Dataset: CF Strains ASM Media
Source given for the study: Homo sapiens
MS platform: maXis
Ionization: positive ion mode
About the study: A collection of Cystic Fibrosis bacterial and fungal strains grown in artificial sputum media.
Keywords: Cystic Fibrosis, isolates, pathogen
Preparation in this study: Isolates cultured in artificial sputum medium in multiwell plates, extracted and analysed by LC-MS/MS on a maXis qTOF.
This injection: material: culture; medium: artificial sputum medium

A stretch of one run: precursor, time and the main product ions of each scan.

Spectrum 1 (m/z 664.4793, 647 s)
264.2696;999
662.4980;476
664.4789;446
552.3523;221
324.1431;191
87.0434;177
318.2113;146
662.4485;146
550.3874;133
173.1533;132
278.1364;125
178.1270;123
199.1721;123
292.2928;123

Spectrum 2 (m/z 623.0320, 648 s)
264.2712;999
623.0307;768
265.2707;695
619.3582;370
621.5189;297
620.4983;262
328.2448;251
476.4842;237
446.3253;234
620.3732;234
282.2849;230
311.2660;230
275.1976;227
115.0782;223

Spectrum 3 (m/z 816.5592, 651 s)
816.5611;999
184.0731;567
196.8641;204
80.9520;197
750.9946;185
814.9305;180
313.1095;178
199.1550;170
322.2110;163
283.1584;159
639.6051;159
307.0887;154
813.7166;154
441.2660;151

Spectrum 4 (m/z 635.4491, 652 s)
264.2663;999
635.4465;755
633.4344;670
523.3172;345
409.2029;239
265.2753;188
252.2707;187
521.3041;158
282.2788;150
250.2531;135
276.2303;131
273.1959;118
115.1122;106
221.1580;106

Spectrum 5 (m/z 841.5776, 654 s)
200.1230;999
229.1385;878
203.1279;823
87.0444;441
258.1651;368
841.5671;210
780.5325;208
261.1684;201
839.5165;197
287.1791;171
838.6127;171
101.1022;155
206.1328;153
418.2527;153

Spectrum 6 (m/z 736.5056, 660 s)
184.0728;999
733.4808;242
185.0791;183
648.4260;171
597.4838;161
697.4838;151
563.3438;140
157.1255;136
164.0092;136
675.4924;136
96.0948;132
465.3450;132
569.4918;132
120.9652;130

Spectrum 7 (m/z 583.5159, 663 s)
583.5162;999
304.2734;164
312.3325;131
496.3290;127
184.2108;121
336.3318;121
325.2223;117
139.0706;110
412.3221;110
98.0731;107
237.1092;106
299.3084;106
353.3397;106
249.2536;104

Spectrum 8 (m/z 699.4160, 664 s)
699.4122;999
184.0685;142
264.2674;124
133.0929;65
400.3359;64
476.2967;64
605.5456;64
697.5247;63
131.0688;62
639.9467;62
660.5566;60
111.1144;59
697.3967;59
360.3849;58

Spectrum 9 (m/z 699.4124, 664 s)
699.4138;999
679.4434;43
264.2688;38
605.5482;37
429.3445;36
697.5833;36
119.0933;35
187.0705;35
670.4384;34
133.1408;34
288.1973;34
242.2728;33
398.3544;33
149.1315;32

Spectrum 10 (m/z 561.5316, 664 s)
559.5161;999
559.3736;491
280.2630;361
325.3216;351
310.3095;266
353.3554;247
282.2766;238
297.2799;217
351.3337;200
299.3068;198
308.2918;185
558.5099;172
515.3173;170
169.9321;166

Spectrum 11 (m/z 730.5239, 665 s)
730.5229;999
184.0751;385
477.3156;310
294.1412;271
257.1001;251
591.5226;248
239.0909;240
237.0779;237
391.2806;237
589.5198;237
687.4307;229
727.4648;204
605.4929;195
532.5135;184

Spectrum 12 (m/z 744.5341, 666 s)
744.5355;999
742.5195;345
606.5418;307
605.5353;265
700.4255;205
632.4195;163
603.5344;144
601.5114;140
271.1127;136
100.0891;125
105.0514;123
325.3255;123
135.1114;116
86.0980;112

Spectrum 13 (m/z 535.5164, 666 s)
282.2775;999
264.2655;464
283.2855;210
310.3140;210
280.2659;205
297.2902;169
299.3022;149
327.3321;120
117.9486;106
310.3535;94
252.2655;87
281.2902;84
325.3167;82
184.8909;77

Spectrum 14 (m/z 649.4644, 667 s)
649.4632;999
264.2685;857
647.4468;485
265.2719;460
213.0769;374
537.3386;290
589.4429;177
282.2778;175
535.3289;134
536.3171;108
589.5297;99
425.2202;90
477.3251;90
538.3391;90

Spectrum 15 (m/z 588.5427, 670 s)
588.5442;999
351.3378;688
459.3194;409
334.3090;381
308.2989;360
432.2970;307
275.2073;291
245.1410;262
138.0529;258
586.5289;254
301.9930;250
304.2655;238
370.2637;238
412.9121;233

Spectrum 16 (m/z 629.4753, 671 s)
629.4733;999
213.0786;124
627.4664;100
624.4427;77
275.2036;70
375.2504;70
319.2311;67
239.0630;64
316.1804;60
304.1832;59
326.1801;59
185.0832;56
291.1860;56
308.2984;56

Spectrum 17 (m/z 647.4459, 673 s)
264.2680;999
647.4443;628
262.2517;190
535.3248;176
537.3361;173
213.0723;170
588.4293;165
282.2806;144
265.2702;115
252.2668;104
587.4336;103
216.9234;86
474.2846;83
214.0732;81

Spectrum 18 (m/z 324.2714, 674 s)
324.2722;999
112.0223;214
99.0145;178
168.0873;91
100.0257;72
198.0567;72
114.0164;71
87.0043;70
113.0228;67
182.0990;63
190.0324;61
197.1179;59
210.1275;58
269.2052;51

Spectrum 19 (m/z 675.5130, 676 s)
673.5032;999
675.5117;785
616.5594;460
335.2192;358
408.8899;353
109.1015;302
355.2782;293
337.2289;288
155.0098;283
215.1799;283
251.2282;279
672.4594;279
609.3201;274
622.4372;274

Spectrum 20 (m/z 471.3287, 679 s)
471.3299;999
400.9861;156
315.1105;142
230.1455;138
277.0038;138
469.3033;135
469.3636;135
294.3214;129
212.2392;115
469.4066;110
341.2090;103
354.8141;103
468.4510;103
336.7986;99

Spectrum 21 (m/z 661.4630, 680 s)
658.4977;999
661.4659;552
659.5039;365
283.2617;285
546.3728;243
264.2668;195
549.3444;194
434.2408;188
602.4551;126
167.1452;122
277.1524;117
147.0779;115
251.1904;115
429.2664;113

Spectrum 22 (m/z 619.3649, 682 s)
619.3695;999
282.2785;478
540.0015;407
264.2668;383
415.9655;350
144.0738;336
95.0862;331
262.2538;317
274.2744;312
296.1862;308
214.1083;303
208.1124;298
287.0045;294
363.3002;284

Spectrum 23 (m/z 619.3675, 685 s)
619.3625;999
539.9996;585
264.2708;362
617.4094;282
617.4763;254
334.2785;251
617.5917;244
594.8919;226
616.5577;223
132.0125;209
558.0034;209
172.1159;202
556.5915;198
413.3314;191

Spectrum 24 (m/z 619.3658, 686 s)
264.2664;999
619.3644;910
515.3148;332
617.4716;298
540.0064;276
617.5737;268
541.1257;257
558.0038;257
301.0189;253
311.9598;235
286.9369;231
616.5197;227
147.1140;224
273.1691;224

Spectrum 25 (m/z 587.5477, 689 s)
587.5494;999
88.0495;171
351.3366;150
459.3323;146
211.2009;134
323.3054;134
344.9571;134
412.3504;127
425.4096;127
111.1207;123
325.3138;121
485.3719;121
548.9833;121
572.5753;121

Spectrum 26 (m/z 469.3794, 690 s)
469.3771;999
467.3724;659
89.0617;533
243.0820;511
443.1602;488
427.0067;466
104.9907;444
133.0885;437
211.1579;407
445.7165;400
217.1942;385
227.1730;363
257.1075;363
337.2006;363

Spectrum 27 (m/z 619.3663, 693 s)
619.3637;999
264.2693;921
263.2604;467
539.9980;432
616.6298;389
393.9821;342
616.5853;333
135.9728;329
212.2192;324
362.3125;320
282.2828;316
617.5977;311
135.1234;307
400.2465;298

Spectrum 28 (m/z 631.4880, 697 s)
631.4924;999
629.4639;850
629.3787;269
317.2130;231
264.2627;228
318.1875;221
186.0552;196
629.2947;196
314.2736;190
408.9420;187
330.9576;183
628.5619;183
512.9485;180
431.1106;177

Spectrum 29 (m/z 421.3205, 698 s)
421.3205;999
247.1207;126
182.0988;124
211.0908;122
135.0815;116
208.0979;111
356.3392;103
419.2732;99
299.9955;97
352.8509;97
376.4081;91
149.0225;89
169.0730;89
183.0550;87

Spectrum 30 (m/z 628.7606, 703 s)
233.1711;999
586.4304;954
87.0433;932
591.4813;920
625.5564;920
215.1452;876
101.0963;831
576.4984;808
264.2351;763
337.2841;763
117.1023;707
626.5661;707
317.2101;696
372.2321;674
